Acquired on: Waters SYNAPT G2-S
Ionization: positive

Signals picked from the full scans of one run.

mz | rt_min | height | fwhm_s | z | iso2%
770.849 | 10.42 | 1.9e2 | 23 | - | -
190.110 | 10.42 | 1.8e2 | 60 | - | -
379.917 | 10.42 | 1.7e2 | 47 | - | -
311.127 | 10.50 | 1.9e3 | 20 | - | -
263.198 | 10.50 | 2.8e2 | 110 | - | -
199.094 | 10.50 | 2.6e2 | 32 | - | -
343.174 | 10.50 | 2.5e2 | 31 | - | -
164.107 | 10.50 | 2.3e2 | 59 | - | -
172.112 | 10.50 | 2.0e2 | 60 | - | -
122.072 | 10.50 | 1.8e2 | 36 | - | -
189.052 | 10.50 | 1.8e2 | 28 | - | -
102.129 | 10.50 | 1.8e2 | 36 | - | -
232.129 | 10.50 | 1.5e2 | 28 | - | -
485.380 | 10.56 | 3.6e3 | 16 | - | -
429.240 | 10.56 | 2.9e3 | 16 | - | -
335.218 | 10.56 | 1.5e2 | 52 | - | -
393.297 | 10.61 | 3.7e3 | 23 | - | -
215.089 | 10.61 | 7.3e2 | 193 | - | -
251.126 | 10.61 | 3.8e2 | 178 | - | -
361.147 | 10.61 | 2.9e2 | 44 | - | -
163.036 | 10.61 | 2.6e2 | 24 | - | -
708.808 | 10.61 | 1.7e2 | 23 | - | -
199.098 | 10.61 | 1.2e2 | 36 | - | -
235.131 | 10.69 | 3.8e2 | 79 | - | -
227.125 | 10.69 | 3.5e2 | 32 | - | -
304.300 | 10.69 | 3.4e2 | 39 | - | -
427.281 | 10.69 | 2.5e2 | 16 | - | -
206.130 | 10.69 | 1.6e2 | 28 | - | -
166.134 | 10.69 | 1.2e2 | 36 | - | -
179.129 | 10.69 | 1.2e2 | 31 | - | -
218.108 | 10.75 | 6.9e2 | 124 | - | -
182.190 | 10.75 | 2.6e2 | 32 | - | -
285.130 | 10.75 | 2.6e2 | 21 | - | -
104.071 | 10.75 | 1.2e2 | 36 | - | -
220.106 | 10.83 | 2.9e2 | 21 | - | -
312.258 | 10.83 | 2.9e2 | 44 | - | -
231.084 | 10.83 | 2.3e2 | 36 | - | -
359.206 | 10.83 | 2.1e2 | 63 | - | -
126.079 | 10.83 | 1.8e2 | 31 | - | -
760.820 | 10.88 | 2.0e2 | 52 | - | -
